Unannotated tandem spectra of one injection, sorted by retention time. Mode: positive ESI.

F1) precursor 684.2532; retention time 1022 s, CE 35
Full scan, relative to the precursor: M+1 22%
strong (>30%): 504.800
medium (5-30%): 325.082 428.831 602.625
weak (<5%): 267.031 450.872 475.452 499.578 664.053 668.398

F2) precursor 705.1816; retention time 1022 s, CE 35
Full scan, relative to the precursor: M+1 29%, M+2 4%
strong (>30%): 543.258
weak (<5%): 499.421 525.231

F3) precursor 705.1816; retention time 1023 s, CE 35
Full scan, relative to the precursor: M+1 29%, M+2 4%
strong (>30%): 543.249 544.266 545.281
medium (5-30%): 671.156
weak (<5%): 365.310 437.709 494.847

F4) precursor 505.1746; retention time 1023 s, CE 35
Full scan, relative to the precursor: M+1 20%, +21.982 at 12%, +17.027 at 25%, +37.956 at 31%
strong (>30%): 162.916 326.008 375.794 459.739 487.912

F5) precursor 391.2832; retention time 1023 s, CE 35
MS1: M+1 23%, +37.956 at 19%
strong (>30%): 148.981 374.248
medium (5-30%): 120.063 139.105 146.946 148.016 245.190 272.200 279.036 280.096 287.271 301.910 309.987 331.760 346.148 355.952
weak (<5%): 149.879 230.212

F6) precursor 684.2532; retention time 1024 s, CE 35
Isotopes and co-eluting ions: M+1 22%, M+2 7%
strong (>30%): 325.163 429.016 485.754 486.782 504.908
medium (5-30%): 341.115 450.310 585.699 666.729

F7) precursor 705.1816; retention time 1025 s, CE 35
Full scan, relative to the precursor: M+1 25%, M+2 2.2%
strong (>30%): 543.203
weak (<5%): 525.321

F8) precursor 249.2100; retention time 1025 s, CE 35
strong (>30%): 172.960
medium (5-30%): 116.922 174.907 202.944 231.084
weak (<5%): 134.897 158.811 191.059 193.232 205.110 207.810 232.195 239.758

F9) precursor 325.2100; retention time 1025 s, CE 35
strong (>30%): 269.142
medium (5-30%): 268.169 307.122
weak (<5%): 163.064 213.213 270.913 279.819 289.044

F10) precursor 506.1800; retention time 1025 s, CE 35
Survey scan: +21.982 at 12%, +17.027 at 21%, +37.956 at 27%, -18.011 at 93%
strong (>30%): 342.734 343.918 391.033 469.902 488.194
medium (5-30%): 471.578

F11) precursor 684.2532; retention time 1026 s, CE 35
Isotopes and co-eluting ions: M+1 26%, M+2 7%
strong (>30%): 486.652 504.911
medium (5-30%): 325.026 342.782 440.004 585.210
weak (<5%): 307.013 308.843 330.084 337.401 342.137 355.325 384.794 487.286 592.464

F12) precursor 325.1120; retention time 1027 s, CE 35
strong (>30%): 268.127 269.170
weak (<5%): 162.797 212.093 213.092 306.864

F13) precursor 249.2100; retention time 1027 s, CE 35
strong (>30%): 172.932
medium (5-30%): 116.905 202.996 231.003
weak (<5%): 95.051 132.983 153.161 161.011 175.021 176.224 177.039 188.811 190.866 220.762

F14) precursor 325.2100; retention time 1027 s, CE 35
strong (>30%): 269.220
medium (5-30%): 268.142
weak (<5%): 212.946 222.913 266.241 288.985 306.891

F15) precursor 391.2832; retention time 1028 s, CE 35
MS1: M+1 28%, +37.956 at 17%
strong (>30%): 149.054 166.961 168.083 279.089 280.065 373.979
medium (5-30%): 148.005 149.919 260.280 261.324 263.017 277.322 284.013 302.060 328.202 332.668 338.074 350.864 356.259 375.805 382.716
weak (<5%): 130.088

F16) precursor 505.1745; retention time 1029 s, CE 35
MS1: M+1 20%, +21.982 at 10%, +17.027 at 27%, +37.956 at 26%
strong (>30%): 325.032 486.716
medium (5-30%): 162.849 342.972 367.996 421.240 467.320 469.029 495.718

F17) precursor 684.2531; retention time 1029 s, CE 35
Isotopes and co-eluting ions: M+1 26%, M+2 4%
strong (>30%): 325.929 505.059 505.960 581.228 621.105
medium (5-30%): 487.761 507.321 516.952 603.010 643.921 647.098

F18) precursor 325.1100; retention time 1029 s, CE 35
strong (>30%): 268.128 269.172
weak (<5%): 212.045 213.199 288.913

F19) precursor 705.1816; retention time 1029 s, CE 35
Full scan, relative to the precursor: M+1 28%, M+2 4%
strong (>30%): 544.235 545.264
medium (5-30%): 543.177 632.391 680.107
weak (<5%): 245.167 396.009 525.411 527.091 578.134 645.182

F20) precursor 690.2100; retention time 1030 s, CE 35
strong (>30%): 527.333 528.200
medium (5-30%): 510.090
weak (<5%): 529.442

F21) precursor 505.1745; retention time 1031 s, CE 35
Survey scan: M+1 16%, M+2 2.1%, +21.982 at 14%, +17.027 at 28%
strong (>30%): 324.986 467.103 486.733
medium (5-30%): 162.832 342.884 347.694 393.277 416.393 469.062
weak (<5%): 283.172 289.264 323.223 359.208 387.169 446.005 487.438

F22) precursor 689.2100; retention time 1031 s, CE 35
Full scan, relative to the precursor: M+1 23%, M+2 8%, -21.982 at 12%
strong (>30%): 527.343
weak (<5%): 509.267

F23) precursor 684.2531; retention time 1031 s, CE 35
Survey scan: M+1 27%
strong (>30%): 325.787 343.873 505.829
medium (5-30%): 342.985 402.992 407.078 428.962 439.035 486.936 504.864 513.749 667.219 670.421

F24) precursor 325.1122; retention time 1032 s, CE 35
strong (>30%): 268.185 269.253
weak (<5%): 145.031 162.815 188.981 212.018 213.132 259.233 288.834 306.945 308.341

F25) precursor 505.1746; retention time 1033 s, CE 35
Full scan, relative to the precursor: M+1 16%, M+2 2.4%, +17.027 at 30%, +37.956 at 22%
strong (>30%): 469.197 486.917
medium (5-30%): 324.825 342.827 376.211 386.952 397.129 467.256 484.171 486.251
weak (<5%): 161.172 287.991 401.373 425.268 487.519 488.192

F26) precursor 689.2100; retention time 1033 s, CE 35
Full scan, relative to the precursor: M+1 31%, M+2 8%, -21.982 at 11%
strong (>30%): 527.217
weak (<5%): 509.229

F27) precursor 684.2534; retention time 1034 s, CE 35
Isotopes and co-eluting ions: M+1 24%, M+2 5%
strong (>30%): 324.946 487.116 488.110 505.045 505.902 639.049
medium (5-30%): 325.858 649.233

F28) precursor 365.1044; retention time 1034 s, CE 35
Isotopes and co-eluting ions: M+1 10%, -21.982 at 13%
strong (>30%): 184.898 203.075
weak (<5%): 190.142 219.044 283.876 302.069 304.908 322.046 346.761 347.427 356.721

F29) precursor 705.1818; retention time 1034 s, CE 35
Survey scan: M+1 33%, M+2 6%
strong (>30%): 543.202
medium (5-30%): 544.260
weak (<5%): 497.324

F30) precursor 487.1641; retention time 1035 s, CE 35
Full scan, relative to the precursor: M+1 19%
strong (>30%): 324.895
medium (5-30%): 163.011 271.037 353.219 388.029 420.127 451.026
weak (<5%): 259.146 307.113 386.861 389.208 397.075 428.956 437.448 438.945 446.215 449.194

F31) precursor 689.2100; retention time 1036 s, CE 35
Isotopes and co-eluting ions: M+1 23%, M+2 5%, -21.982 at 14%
strong (>30%): 527.343
weak (<5%): 528.294

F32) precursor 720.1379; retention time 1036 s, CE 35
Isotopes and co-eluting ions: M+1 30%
strong (>30%): 533.866 540.221
medium (5-30%): 558.123

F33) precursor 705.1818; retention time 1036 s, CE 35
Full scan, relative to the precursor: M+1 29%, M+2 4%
strong (>30%): 543.200 544.177
medium (5-30%): 544.805
weak (<5%): 450.345 525.396 634.255

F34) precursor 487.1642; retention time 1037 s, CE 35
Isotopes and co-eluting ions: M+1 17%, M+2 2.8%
strong (>30%): 163.025 324.947
weak (<5%): 144.845 289.087 396.331 397.274 403.726 427.269 455.268 460.009 469.248

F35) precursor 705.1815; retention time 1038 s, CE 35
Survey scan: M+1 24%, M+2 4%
strong (>30%): 543.204 544.219
weak (<5%): 388.832 532.055 648.293

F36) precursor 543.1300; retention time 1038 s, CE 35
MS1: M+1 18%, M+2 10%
strong (>30%): 381.128 397.086
medium (5-30%): 398.914 454.110 525.221
weak (<5%): 280.246 306.816 362.999 484.264 502.249

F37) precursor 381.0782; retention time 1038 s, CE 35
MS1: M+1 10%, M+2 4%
strong (>30%): 219.096 219.977 222.772 260.220 289.958 292.878 300.722 338.396 341.243 364.065
medium (5-30%): 138.962 247.140 248.292 258.044 337.099 347.281 365.208

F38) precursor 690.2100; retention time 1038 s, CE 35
strong (>30%): 527.230 528.280
weak (<5%): 253.819 510.313

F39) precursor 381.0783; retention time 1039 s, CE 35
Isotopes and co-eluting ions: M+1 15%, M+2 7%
strong (>30%): 200.976 218.973 363.316
medium (5-30%): 318.080 337.153 345.150 371.057
weak (<5%): 248.891 288.922 350.407 351.084

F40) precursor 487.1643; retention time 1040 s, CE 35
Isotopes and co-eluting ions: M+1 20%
strong (>30%): 324.993
medium (5-30%): 162.957 288.771 307.199 324.185 365.218 450.791
weak (<5%): 274.049 283.174 397.021 403.096

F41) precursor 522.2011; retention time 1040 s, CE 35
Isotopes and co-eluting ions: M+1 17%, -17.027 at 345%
strong (>30%): 324.970 342.405 503.930
medium (5-30%): 324.269 504.744

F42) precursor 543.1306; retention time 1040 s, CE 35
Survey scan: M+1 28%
strong (>30%): 381.118
medium (5-30%): 397.089
weak (<5%): 306.984 395.942 478.396 483.022 525.282

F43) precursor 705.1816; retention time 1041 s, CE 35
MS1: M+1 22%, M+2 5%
strong (>30%): 543.308 544.285 545.304
weak (<5%): 507.208 526.252 574.342

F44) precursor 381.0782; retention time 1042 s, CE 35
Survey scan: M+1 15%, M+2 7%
strong (>30%): 201.134 297.111 338.627

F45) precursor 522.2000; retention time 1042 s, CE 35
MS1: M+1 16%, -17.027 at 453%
strong (>30%): 342.689
medium (5-30%): 246.147 303.154 324.927 387.140 424.071 432.124 478.133 483.906 487.202 504.715

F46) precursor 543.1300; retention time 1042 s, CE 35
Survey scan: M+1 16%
strong (>30%): 381.133
medium (5-30%): 349.217 363.183 397.005 498.887 501.788
weak (<5%): 306.873 395.891 445.178 489.234 517.156 525.367

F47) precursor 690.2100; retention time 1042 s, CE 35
strong (>30%): 527.253 528.325
weak (<5%): 381.332 509.366 575.293 649.029

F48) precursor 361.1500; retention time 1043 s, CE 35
strong (>30%): 280.014
medium (5-30%): 271.117 325.141 325.955 343.302 343.984
weak (<5%): 126.870 144.864 162.954 250.785 307.711 329.144 337.095 352.136

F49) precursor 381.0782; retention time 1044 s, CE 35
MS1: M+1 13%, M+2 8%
strong (>30%): 201.027 219.048 336.203
medium (5-30%): 254.004 263.114 291.300 299.977 363.245
weak (<5%): 279.138

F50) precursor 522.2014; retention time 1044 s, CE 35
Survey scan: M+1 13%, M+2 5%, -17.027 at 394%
strong (>30%): 324.968 343.302 504.413
medium (5-30%): 299.722 337.851 393.122 416.399 486.814 502.706 505.025
weak (<5%): 384.187

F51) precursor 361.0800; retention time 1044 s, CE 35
strong (>30%): 280.066
medium (5-30%): 262.162 271.110 325.864 343.713 352.016
weak (<5%): 109.924 127.070 145.000 200.223 240.074 278.028 307.019 315.017 329.337 333.230 334.254

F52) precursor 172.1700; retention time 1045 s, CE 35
strong (>30%): 112.852 153.989
medium (5-30%): 72.007 152.925 155.062

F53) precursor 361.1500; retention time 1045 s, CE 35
strong (>30%): 280.029
medium (5-30%): 144.894 325.849 344.177
weak (<5%): 126.976 162.798 197.112 250.201 264.081 271.125 316.943 325.117

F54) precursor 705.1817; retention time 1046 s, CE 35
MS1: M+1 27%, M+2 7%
strong (>30%): 543.301
weak (<5%): 542.559

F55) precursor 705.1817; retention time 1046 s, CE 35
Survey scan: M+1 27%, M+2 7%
strong (>30%): 544.237 545.370
medium (5-30%): 543.194
weak (<5%): 454.655

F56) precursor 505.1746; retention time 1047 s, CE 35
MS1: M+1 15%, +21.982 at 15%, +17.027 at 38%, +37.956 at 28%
strong (>30%): 325.691 355.188 388.894 470.272 488.186
medium (5-30%): 217.105 368.298 375.849 414.057 446.755 460.192 462.362 465.210 476.374

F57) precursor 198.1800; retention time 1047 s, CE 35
strong (>30%): 80.902 83.003 96.938 121.000 127.975 163.157 181.078 189.022
medium (5-30%): 68.882 110.852 157.112 177.908

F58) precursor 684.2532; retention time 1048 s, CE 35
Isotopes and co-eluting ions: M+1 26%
strong (>30%): 487.315 504.517 626.143 648.273 665.779
medium (5-30%): 289.001 433.195 543.278 647.460

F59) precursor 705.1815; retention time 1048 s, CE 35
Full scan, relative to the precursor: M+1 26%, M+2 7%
strong (>30%): 543.155
weak (<5%): 544.005

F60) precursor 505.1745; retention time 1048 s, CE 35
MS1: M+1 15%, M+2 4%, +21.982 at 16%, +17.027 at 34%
strong (>30%): 343.075 415.726 468.040 487.683
medium (5-30%): 281.260 346.001 387.779 420.481 432.122 477.967 486.444

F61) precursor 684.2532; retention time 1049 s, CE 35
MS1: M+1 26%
strong (>30%): 506.737 605.270
medium (5-30%): 342.777 431.102 505.665 515.267 524.243 539.006 605.895 614.221 650.860 668.488 677.194
weak (<5%): 596.985

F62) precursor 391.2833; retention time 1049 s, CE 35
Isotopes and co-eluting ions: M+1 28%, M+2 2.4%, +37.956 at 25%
strong (>30%): 148.993 167.930 245.128 260.819 279.998 374.455
medium (5-30%): 150.002 166.859 230.177 301.763 331.807 347.117 356.116 375.304

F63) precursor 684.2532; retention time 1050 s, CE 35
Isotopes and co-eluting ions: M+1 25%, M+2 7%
strong (>30%): 486.853 504.937
medium (5-30%): 241.208 302.200 324.887 341.157 429.165 638.178 666.351
weak (<5%): 342.966 391.221 563.980 634.784

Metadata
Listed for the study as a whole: food metagenome, blank sample
Instrument: LTQ-FT (Thermo Fisher Scientific)
This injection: organism: food metagenome; food: Tofu
Dataset: Untargeted metabolome analysis of foods using LC-MS (1)
